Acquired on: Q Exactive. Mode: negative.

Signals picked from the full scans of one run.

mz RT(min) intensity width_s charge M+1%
135.036 8.64 1.2e6 15 - -
135.025 8.69 1.2e6 12 - -
135.071 8.69 7.1e5 10 - -
313.024 8.70 9.8e5 12 - -
75.009 8.71 1.8e6 10 - -
327.058 8.71 1.4e6 15 - -
292.073 8.71 8.6e5 13 1 10
134.989 8.71 8.2e5 10 - -
130.051 8.73 2.1e6 9 1 5
201.052 8.73 1.3e6 13 - -
163.074 8.73 6.8e5 19 - -
242.080 8.73 6.3e5 13 1 11
318.097 8.76 7.7e5 13 1 10
94.981 8.78 2.2e6 13 - -
171.007 8.78 1.1e6 13 - -
135.025 8.78 6.8e5 7 - -
439.149 8.83 7.3e5 12 1 22
165.041 8.86 1.9e7 15 1 6
309.064 8.86 9.6e6 11 1 11
195.051 8.86 5.3e6 13 1 8
339.075 8.86 3.0e6 12 1 15
308.068 8.86 2.4e6 10 - -
353.054 8.86 1.8e6 36 1 12
130.051 8.86 1.2e6 9 - -
369.086 8.86 6.4e5 8 1 14
338.079 8.88 7.5e5 12 - -
129.020 8.88 7.5e6 32 - -
99.009 8.88 2.4e6 59 1 4
145.009 8.88 7.4e5 16 - -
365.054 8.91 1.0e6 15 - -
383.065 8.91 6.7e5 15 - -
130.015 8.91 6.1e5 49 - -
228.994 9.01 2.6e6 35 1 7
89.025 9.03 1.5e6 18 - -
226.997 9.06 7.9e6 35 1 6
265.057 9.06 8.8e5 15 1 11
75.009 9.06 7.8e5 15 - -
319.049 9.08 4.6e6 6 1 11
177.029 9.08 3.0e6 4 - -
368.056 9.08 1.4e6 9 1 24
318.052 9.08 1.3e6 6 - -
192.023 9.08 9.2e5 46 1 24
349.059 9.10 1.9e6 10 1 13
146.059 9.10 2.7e7 12 1 5
375.038 9.10 3.7e6 8 1 12
128.049 9.10 2.1e6 10 - -
393.049 9.10 1.8e6 9 1 10
71.014 9.10 9.5e5 6 - -
201.022 9.10 6.8e5 7 - -
662.104 9.12 6.5e5 14 - -
175.085 9.15 9.9e6 9 - -
175.015 9.15 3.8e6 6 - -
374.043 9.15 1.3e6 38 - -
365.037 9.15 7.1e5 13 - -
174.017 9.18 5.9e6 35 - -
86.000 9.18 1.1e6 6 - -
174.965 9.20 9.5e6 4 - -
351.043 9.20 1.5e6 4 - -
359.059 9.20 9.6e5 4 - -
175.025 9.25 3.1e9 10 - -
350.050 9.25 6.7e5 19 - -
351.058 9.27 1.3e8 26 1 14
87.009 9.27 1.5e7 12 - -
211.002 9.27 8.3e5 16 - -
71.014 9.30 2.9e6 7 - -
175.019 9.32 8.4e7 6 - -
175.017 9.32 3.2e7 13 - -
174.964 9.32 1.5e7 17 1 8
351.042 9.32 3.2e6 4 - -
178.033 9.32 3.2e6 28 - -
116.007 9.32 2.9e6 28 - -
351.073 9.32 2.3e6 4 - -
351.036 9.32 1.2e6 7 - -
353.062 9.35 4.0e6 26 - -
375.003 9.35 2.5e6 25 1 18
86.001 9.35 2.4e6 19 - -
131.046 9.35 1.2e6 15 - -
175.025 9.37 3.2e9 19 1 7
115.004 9.37 6.2e7 28 - -
87.009 9.37 1.7e7 7 - -
113.025 9.37 4.4e6 28 - -
253.003 9.37 1.3e6 13 - -
112.988 9.37 1.2e6 37 - -
393.014 9.37 1.1e6 22 - -
186.005 9.40 1.9e7 20 1 8
362.037 9.40 7.9e6 15 1 13
373.040 9.40 6.1e6 28 - -
114.020 9.40 3.4e6 20 - -
361.048 9.40 1.2e6 25 - -
421.097 9.40 9.1e5 10 - -
535.076 9.40 6.3e5 18 - -
127.004 9.42 7.7e6 29 - -
85.030 9.42 2.4e6 31 - -
175.316 9.42 6.7e5 10 - -
131.035 9.44 1.2e6 31 - -
154.999 9.44 9.1e5 18 - -
358.047 9.47 7.5e6 34 - -
349.060 9.47 2.6e6 15 1 15
389.014 9.47 6.9e5 27 - -
354.066 9.47 6.8e5 13 - -
361.059 9.47 6.1e5 4 1 7
549.058 9.49 7.5e5 15 1 19
175.018 9.49 2.0e7 10 - -
157.015 9.49 6.0e5 20 - -
175.019 9.52 5.2e7 6 - -
351.042 9.52 2.6e6 4 - -
142.999 9.52 6.5e5 7 - -
359.044 9.54 2.9e7 35 1 14
347.044 9.54 1.0e6 8 - -
83.014 9.54 9.4e5 42 - -
105.019 9.57 1.7e6 121 - -
348.063 9.57 7.7e5 10 - -
135.030 9.59 1.1e7 44 - -
174.965 9.59 5.2e6 9 - -
175.032 9.61 3.1e7 7 - -
175.030 9.61 2.4e7 7 - -
175.034 9.61 1.5e7 6 - -
71.014 9.61 2.0e6 4 - -
351.073 9.61 1.7e6 4 - -
359.059 9.61 1.1e6 4 - -
390.081 9.61 9.0e5 9 1 7
75.009 9.61 8.7e5 28 - -
74.025 9.61 6.4e5 18 - -
214.049 9.64 6.7e5 13 - -
305.052 9.64 6.3e5 29 - -
104.036 9.64 6.0e5 12 - -
534.123 9.66 6.3e6 10 1 22
111.009 9.66 2.3e6 84 - -
893.228 9.69 1.1e6 13 1 36
102.056 9.71 1.7e6 13 - -
175.015 9.71 1.5e6 9 - -
152.060 9.71 1.0e6 13 - -
161.010 9.71 9.4e5 94 - -
146.046 9.74 1.1e8 13 1 5
367.053 9.74 1.5e7 58 1 13
128.036 9.74 1.3e7 13 1 5
96.970 9.74 5.1e6 15 - -
329.113 9.74 1.3e6 8 1 11
358.092 9.74 1.1e6 13 1 13
147.043 9.74 1.1e6 12 - -
168.044 9.74 1.0e6 18 - -
505.144 9.74 6.6e5 9 1 22
717.193 9.74 6.2e5 16 - -
78.959 9.74 6.0e5 9 - -
182.059 9.76 5.0e6 18 - -
244.060 9.76 3.6e6 18 1 6
78.959 9.81 7.4e5 7 - -
132.030 9.83 4.7e6 6 - -
350.074 9.83 7.8e5 12 - -
319.049 9.86 1.0e6 22 - -
130.051 9.86 7.2e5 13 - -
174.041 9.88 1.6e7 13 1 6
87.009 9.88 3.4e6 10 - -
137.041 9.91 1.1e6 13 - -
75.009 9.91 8.8e5 12 - -
71.014 9.91 7.7e5 9 - -
132.030 9.93 7.4e6 9 1 4
147.030 9.96 9.1e6 29 - -
75.009 10.01 2.1e6 6 1 3
89.025 10.01 1.4e6 7 - -
347.039 10.03 1.2e6 12 1 9
171.007 10.03 3.1e6 12 1 4
375.039 10.03 3.0e6 45 - -
277.057 10.03 1.8e6 16 1 11
87.009 10.06 2.7e6 6 - -
75.009 10.08 2.2e6 9 - -
99.009 10.08 1.7e6 6 - -
395.065 10.11 2.2e6 47 - -
426.023 10.11 2.1e6 14 1 9
101.025 10.11 1.7e6 84 - -
89.025 10.11 1.5e6 10 1 4
164.057 10.11 1.3e6 21 1 7
377.054 10.11 7.7e5 24 1 15
87.009 10.13 3.1e6 4 - -
145.015 10.16 1.8e6 9 - -
128.036 10.16 1.2e6 9 - -
127.004 10.16 7.7e5 27 - -
385.063 10.18 7.9e6 62 1 14
607.074 10.27 4.3e6 13 1 62
606.076 10.27 3.5e6 15 - -
117.019 10.28 5.4e6 13 1 5
147.030 10.30 2.0e7 24 - -
135.030 10.30 8.6e6 34 - -
87.009 10.30 4.6e6 10 - -
427.055 10.30 4.5e6 16 - -
393.049 10.30 2.7e6 47 - -
391.033 10.30 2.4e6 35 1 17
165.041 10.30 1.9e6 40 - -
115.004 10.30 1.7e6 13 - -
146.046 10.30 1.7e6 12 - -
408.048 10.30 1.3e6 18 - -
425.039 10.30 1.2e6 22 - -
353.054 10.30 9.0e5 15 1 12
407.028 10.30 7.9e5 30 1 14
335.044 10.30 7.7e5 15 1 12
410.047 10.30 7.0e5 16 1 26
392.053 10.30 6.7e5 43 - -
390.037 10.30 6.1e5 24 - -
426.058 10.33 1.2e6 15 - -
401.058 10.35 2.8e6 16 1 15
